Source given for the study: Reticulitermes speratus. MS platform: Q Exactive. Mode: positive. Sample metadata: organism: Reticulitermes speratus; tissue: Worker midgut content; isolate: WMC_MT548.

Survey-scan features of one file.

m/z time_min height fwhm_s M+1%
316.2846 4.75 2.6e4 10 -
304.2664 4.81 7.3e4 41 -
687.2018 4.81 3.0e4 35 -
468.8052 4.81 2.4e4 17 -
287.8885 4.87 2.9e4 19 -
318.9437 4.87 2.7e4 44 -
404.8167 4.87 2.5e4 10 -
252.2321 4.87 2.4e4 8 -
304.3073 4.90 2.7e4 57 -
404.8886 4.98 2.9e4 27 -
338.9072 4.98 2.5e4 82 -
341.9047 4.98 2.4e4 48 -
293.9614 5.01 4.7e4 176 -
273.0946 5.01 4.1e4 77 -
288.9931 5.01 2.4e4 64 -
250.9558 5.06 5.7e4 289 -
555.8548 5.15 2.6e4 115 -
252.2323 5.18 8.3e4 9 23
328.9151 5.21 7.9e4 7 24
370.2950 5.21 4.9e4 11 -
270.2426 5.21 3.2e4 9 -
335.2222 5.21 2.9e4 32 -
359.8904 5.21 2.3e4 69 -
332.2794 5.27 6.0e4 34 -
316.2844 5.27 5.4e4 12 -
304.2336 5.27 4.5e4 39 -
298.2740 5.27 3.6e4 9 -
960.5981 5.27 2.4e4 15 -
401.7635 5.30 3.9e4 14 -
513.8429 5.30 2.9e4 25 -
433.8779 5.30 2.5e4 30 -
304.2983 5.32 6.3e4 10 -
360.1919 5.35 2.3e4 43 -
490.8182 5.41 3.1e4 9 -
304.1920 5.41 2.7e4 27 -
453.3689 5.43 3.1e4 8 -
292.0282 5.43 2.3e4 73 -
294.2065 5.49 3.1e4 10 -
361.2010 5.51 6.8e4 30 -
307.9767 5.51 6.2e4 149 -
272.2584 5.55 1.6e5 13 16
304.2665 5.55 7.8e4 38 -
436.3421 5.55 3.1e4 46 -
254.2478 5.57 1.2e5 9 -
238.9074 5.57 2.4e4 11 -
294.2427 5.64 1.3e5 17 20
481.8174 5.64 2.3e4 38 -
318.2404 5.67 4.4e4 13 -
261.2213 5.67 2.7e4 14 -
339.1313 5.72 3.3e4 230 -
318.1911 5.75 2.4e4 59 -
339.0452 5.78 2.5e4 71 -
297.0824 5.81 2.4e4 31 -
301.8913 5.86 2.8e4 67 -
304.2718 5.89 2.6e4 26 -
254.2477 5.93 1.4e5 9 -
265.2161 5.93 3.8e4 13 -
385.9907 5.98 2.6e4 28 -
318.2403 6.01 2.4e4 8 -
267.1955 6.13 2.6e4 7 -
478.3218 6.16 3.5e4 7 -
366.8651 6.18 2.6e4 33 -
249.1848 6.18 2.5e4 49 -
343.1738 6.22 2.4e4 19 -
294.2427 6.25 1.5e5 11 19
252.9796 6.25 4.1e4 137 -
408.3111 6.30 3.0e4 7 -
304.2665 6.32 6.1e4 12 -
513.8429 6.32 3.0e4 37 -
832.2411 6.32 2.3e4 21 -
335.2220 6.36 2.9e4 9 -
325.9204 6.36 2.4e4 100 -
311.0132 6.42 6.6e4 187 -
304.3046 6.45 2.8e4 19 -
304.1895 6.50 4.1e4 17 -
555.3536 6.50 3.6e4 38 -
352.3209 6.50 2.5e4 15 -
274.2739 6.54 9.4e4 10 13
284.2220 6.56 8.1e4 8 -
278.2479 6.59 1.3e5 10 16
323.9318 6.59 2.7e4 126 -
687.2014 6.61 2.3e4 73 -
280.2634 6.64 1.3e5 10 22
294.2428 6.73 1.1e5 11 22
304.2666 6.73 6.6e4 12 -
231.9710 6.79 8.6e4 716 -
565.3627 6.79 2.6e4 21 -
660.2747 6.79 2.4e4 21 -
481.8177 6.82 2.8e4 12 -
681.2533 6.87 2.6e4 98 -
240.9302 6.87 2.6e4 30 -
304.2299 6.89 6.2e4 86 -
343.1738 6.89 2.4e4 29 -
355.8765 6.93 2.5e4 46 -
279.2317 7.02 3.1e4 12 -
301.2162 7.02 2.7e4 13 -
227.0162 7.04 3.6e4 273 -
480.2342 7.08 3.0e4 49 -
342.2637 7.16 2.6e4 47 -
243.0056 7.18 2.4e4 70 -
267.1719 7.21 3.3e4 6 -
296.2584 7.23 1.4e5 11 -
280.2634 7.23 8.0e4 10 -
794.3247 7.23 3.3e4 133 -
290.9702 7.23 2.5e4 31 -
301.1411 7.27 1.2e5 11 -
317.1149 7.27 6.2e4 9 25
324.2171 7.27 6.0e4 7 -
302.1448 7.27 4.5e4 7 -
260.1937 7.30 3.9e4 45 -
259.0788 7.32 8.8e4 1044 -
336.0080 7.36 9.1e4 599 -
286.2741 7.36 7.8e4 13 -
268.2635 7.36 4.4e4 9 -
272.9378 7.36 2.8e4 37 -
316.9404 7.36 2.3e4 28 -
304.2666 7.39 5.9e4 19 -
314.9435 7.39 3.5e4 23 -
873.5466 7.39 3.4e4 28 -
272.9974 7.42 4.1e4 314 -
245.9451 7.42 2.9e4 53 -
527.8590 7.47 2.8e4 87 -
259.9658 7.50 5.4e4 264 -
334.9596 7.50 3.7e4 78 -
332.0683 7.50 2.6e4 17 -
288.9468 7.52 2.8e4 37 -
301.1411 7.55 1.2e5 10 18
317.1149 7.55 6.5e4 10 -
324.2170 7.55 5.5e4 7 -
247.0158 7.55 2.4e4 64 -
304.2299 7.59 5.7e4 62 -
278.2478 7.59 2.6e4 16 -
433.8416 7.59 2.5e4 40 -
410.3266 7.61 8.9e4 9 29
425.9147 7.61 2.5e4 91 -
385.9908 7.61 2.5e4 24 -
262.1652 7.65 2.8e4 56 -
960.5955 7.65 2.8e4 120 -
565.3625 7.68 2.9e4 191 -
304.1913 7.68 2.5e4 88 -
372.3106 7.71 1.2e5 11 23
263.2369 7.71 3.7e4 23 -
320.2559 7.74 7.7e4 11 -
222.1700 7.74 2.5e4 52 -
336.2298 7.74 2.5e4 9 -
403.2326 7.76 2.4e4 76 -
309.9481 7.80 3.6e4 212 -
555.8548 7.80 3.1e4 60 -
273.1850 7.80 2.6e4 28 -
358.9956 7.80 2.5e4 27 -
304.2662 7.86 5.9e4 23 -
437.3741 7.88 4.2e4 7 -
555.3542 7.91 3.5e4 37 -
323.9318 8.00 2.8e4 145 -
237.1640 8.03 4.3e4 311 -
276.9277 8.03 2.6e4 28 -
332.0682 8.03 2.5e4 51 -
327.9533 8.05 3.3e4 14 -
355.8765 8.08 3.1e4 29 -
362.8782 8.08 2.8e4 53 -
296.2583 8.14 1.3e5 11 -
278.2478 8.14 3.1e4 9 -
436.3421 8.17 3.0e4 85 -
390.3214 8.17 2.9e4 88 -
328.9149 8.24 7.4e4 8 26
288.2897 8.24 3.4e4 21 -
433.8784 8.24 2.7e4 12 -
371.3269 8.24 2.5e4 7 -
283.0185 8.26 2.5e4 147 -
385.9908 8.26 2.3e4 100 -
315.1414 8.32 3.5e4 18 -
873.5462 8.32 2.6e4 12 -
343.2842 8.32 2.3e4 130 -
311.9456 8.35 2.5e4 126 -
229.0053 8.38 3.4e4 49 -
295.2268 8.41 4.2e4 12 -
253.9876 8.41 2.5e4 87 -
513.8429 8.41 2.4e4 75 -
752.5156 8.44 5.3e4 9 -
280.2634 8.44 4.9e4 11 -
386.2536 8.46 3.0e4 65 -
364.9863 8.46 2.5e4 157 -
267.0087 8.50 4.3e4 140 -
708.4897 8.52 7.0e4 12 -
423.7768 8.55 4.9e4 49 -
512.3308 8.55 3.8e4 99 -
401.7636 8.55 3.3e4 156 -
664.4636 8.58 9.2e4 10 32
296.2584 8.58 8.5e4 10 -
296.9708 8.58 2.4e4 82 -
318.9438 8.58 2.3e4 36 -
555.3539 8.64 2.9e4 24 -
620.4371 8.67 1.0e5 10 -
828.5167 8.67 2.5e4 44 -
576.4109 8.73 1.4e5 9 34
355.2843 8.73 4.2e4 170 -
532.3847 8.78 1.1e5 10 -
326.9198 8.81 2.8e4 39 -
488.3584 8.87 1.3e5 9 24
436.3423 8.87 4.5e4 21 -
287.2351 8.87 2.6e4 55 -
638.3302 8.89 4.7e4 12 -
366.8650 8.89 2.4e4 36 -
444.3322 8.92 1.1e5 9 32
289.0627 8.92 7.9e4 597 -
398.3261 8.92 7.1e4 11 -
295.2267 8.92 3.3e4 23 -
414.2696 8.92 2.5e4 103 -
264.2532 8.96 1.6e5 9 -
308.2793 8.96 1.4e5 11 -
291.2529 8.96 8.1e4 11 -
917.5720 8.96 2.5e4 19 -
400.3058 8.99 6.1e4 11 -
614.3300 8.99 5.4e4 11 -
395.2769 8.99 4.0e4 66 -
362.8781 8.99 2.5e4 13 -
513.8431 8.99 2.5e4 11 -
597.3036 9.02 5.0e4 11 -
356.2791 9.02 4.8e4 9 -
265.0078 9.02 4.2e4 36 -
316.9404 9.02 2.5e4 13 -
527.8592 9.05 2.7e4 12 -
960.5947 9.05 2.7e4 30 -
223.0636 9.05 2.5e4 18 -
389.1118 9.08 3.8e4 12 -
370.8876 9.08 2.4e4 18 -
304.2299 9.13 5.5e4 70 -
322.2739 9.13 4.9e4 40 -
297.0826 9.13 3.2e4 25 -
433.8414 9.13 2.6e4 19 -
320.2068 9.13 2.4e4 132 -
653.4147 9.22 4.0e4 28 -
794.3244 9.22 3.0e4 156 -
298.2740 9.22 2.8e4 11 -
318.3001 9.31 3.7e4 16 -
339.0452 9.31 2.4e4 32 -
282.2790 9.34 6.4e4 11 -
335.2219 9.36 2.5e4 26 -
300.2899 9.39 1.0e5 9 22
322.0289 9.39 2.7e4 88 -
233.9597 9.41 3.1e4 17 -
393.0655 9.41 2.8e4 51 -
318.1911 9.41 2.4e4 39 -
433.8418 9.44 2.3e4 15 -
357.8770 9.47 2.7e4 25 -
687.2018 9.47 2.4e4 53 -
329.2110 9.53 7.9e4 9 -
448.3060 9.53 4.0e4 28 -
960.5947 9.53 2.6e4 67 -
258.2427 9.55 5.2e4 11 -
295.2267 9.55 3.7e4 9 -
241.2037 9.62 2.3e4 49 -
222.1126 9.65 3.4e4 24 -
425.9148 9.65 2.6e4 30 -
350.8921 9.65 2.4e4 19 -
224.1518 9.69 2.5e4 63 -
474.1358 9.69 2.3e4 30 -
442.3524 9.72 3.1e4 8 -
681.2533 9.72 2.8e4 80 -
261.9174 9.75 4.8e4 10 -
224.0118 9.75 3.4e4 12 -
269.1899 9.75 3.1e4 16 -
325.9205 9.75 2.6e4 16 -
328.9151 9.78 1.3e5 7 -
312.9429 9.78 1.2e5 11 -
271.9163 9.78 8.6e4 9 -
332.9593 9.78 6.7e4 9 -
330.9156 9.78 6.5e4 7 -
317.9852 9.78 5.6e4 13 -
327.9191 9.78 4.1e4 9 -
358.9956 9.78 2.9e4 8 -
298.2740 9.88 1.4e5 12 19
280.2634 9.90 6.5e4 9 -
372.3473 9.90 6.4e4 8 -
282.2790 9.90 6.3e4 11 -
300.2899 9.90 5.9e4 11 -
687.2016 9.94 3.1e4 47 -
328.9150 10.03 1.3e5 8 -
403.2327 10.03 1.1e5 11 23
304.2665 10.03 5.6e4 28 -
425.2148 10.03 3.9e4 18 -
512.3308 10.03 3.2e4 189 -
253.9876 10.03 2.7e4 9 -
379.7505 10.10 3.7e4 12 -
401.7637 10.12 2.5e4 116 -
313.0371 10.15 4.8e4 134 -
437.3240 10.18 4.1e4 35 -
342.9643 10.18 2.7e4 25 -
357.2357 10.21 3.5e4 36 -
828.5167 10.21 2.4e4 14 -
357.3000 10.24 3.5e4 55 -
320.2558 10.27 8.4e4 9 -
263.2369 10.27 5.8e4 11 -
336.2298 10.27 5.0e4 9 -
304.1918 10.27 3.1e4 28 -
281.2475 10.27 3.1e4 68 -
304.2298 10.33 5.0e4 34 -
361.9934 10.33 2.4e4 43 -
328.9150 10.36 1.2e5 8 -
331.9738 10.36 7.3e4 15 -
271.9164 10.36 6.6e4 11 -
287.8886 10.36 5.1e4 8 -
426.3577 10.36 5.0e4 10 -
357.8771 10.36 2.6e4 11 -
404.8885 10.36 2.6e4 11 -
318.9432 10.36 2.5e4 17 -
335.2221 10.39 2.9e4 27 -
304.3071 10.39 2.7e4 61 -
291.9906 10.43 3.4e4 47 -
555.3538 10.46 3.5e4 65 -
784.4900 10.49 2.9e4 104 -
298.0727 10.49 2.5e4 114 -
323.9317 10.49 2.4e4 92 -
526.4318 10.54 2.7e4 38 -
388.2541 10.54 2.4e4 19 -
916.5686 10.57 4.3e4 21 -
302.3054 10.57 3.8e4 12 -
544.3400 10.60 3.5e4 10 -
328.9152 10.63 6.6e4 9 -
239.1488 10.63 3.7e4 9 -
397.3313 10.65 5.3e4 97 -
766.5319 10.65 4.9e4 14 -
356.0757 10.65 4.6e4 49 -
810.5580 10.65 2.9e4 18 -
426.3578 10.69 3.5e4 11 -
238.9523 10.69 3.0e4 7 -
308.2945 10.69 2.5e4 7 -
304.3039 10.75 2.8e4 23 -
480.2343 10.78 4.1e4 9 -
722.5059 10.80 4.7e4 23 53
436.3423 10.80 2.8e4 62 -
678.4791 10.84 9.7e4 13 38
304.1889 10.84 3.0e4 13 -
297.2423 10.86 2.9e4 51 -
328.9151 10.89 5.6e4 12 -
415.3418 10.89 5.2e4 90 -
282.2790 10.89 4.3e4 19 -
359.8905 10.89 2.8e4 10 -
354.3367 10.89 2.5e4 8 -
372.3476 10.92 1.7e5 8 28
357.3475 10.92 9.2e4 10 -
283.2251 10.92 2.7e4 15 -
249.1848 10.92 2.5e4 36 -
634.4529 10.97 8.4e4 19 58
304.2665 10.97 5.1e4 10 -
340.3938 10.97 2.8e4 29 -
304.1917 10.97 2.8e4 155 -
343.2843 10.97 2.4e4 58 -
343.3318 11.00 8.9e4 12 32
281.2474 11.00 2.5e4 39 -
436.3420 11.03 3.2e4 11 -
324.2896 11.03 2.9e4 8 -
590.4266 11.06 9.3e4 18 50
332.2794 11.06 5.4e4 14 -
480.2344 11.06 3.5e4 11 -
502.2929 11.06 2.7e4 9 -
349.8919 11.06 2.5e4 19 -
828.5166 11.09 3.4e4 42 -
302.3054 11.12 1.0e5 13 19
546.4004 11.15 1.1e5 16 34
328.9149 11.18 4.9e4 14 -
500.2745 11.18 3.1e4 12 -
274.2739 11.21 2.5e4 58 -
366.8652 11.29 2.6e4 45 -
687.2022 11.29 2.3e4 12 -
400.3421 11.32 9.7e4 11 -
502.3741 11.32 8.5e4 20 34
314.3052 11.32 2.8e4 19 -
794.3244 11.35 2.9e4 43 -
380.9481 11.35 2.8e4 42 -
284.9356 11.35 2.5e4 205 -
273.1849 11.35 2.4e4 20 -
446.2907 11.42 8.0e4 25 -
458.3477 11.42 7.6e4 19 33
236.9569 11.42 4.7e4 135 -
342.2639 11.42 2.4e4 44 -
336.2013 11.42 2.3e4 37 -
414.3215 11.50 5.0e4 21 -
873.5464 11.50 2.7e4 17 -
339.0452 11.50 2.4e4 156 -
296.9708 11.53 2.5e4 127 -
251.1433 11.55 1.3e5 1602 -
370.2951 11.55 1.1e5 21 25
269.0631 11.61 4.9e4 656 -
436.3423 11.61 3.6e4 16 -
285.2060 11.61 2.6e4 13 -
283.2056 11.64 8.6e4 8 -
429.2636 11.64 5.1e4 27 -
224.1518 11.67 2.3e4 83 -
599.3195 11.71 6.2e4 9 -
616.3458 11.71 4.5e4 9 -
335.2221 11.71 2.9e4 25 -
409.3062 11.73 5.4e4 9 -
548.3343 11.77 5.0e4 10 -
433.3060 11.79 6.2e4 10 35
330.9766 11.79 2.5e4 61 -
474.1355 11.81 2.9e4 27 -
304.3031 11.81 2.6e4 75 -
307.2559 11.84 2.5e4 261 -
565.3626 11.87 2.8e4 233 -
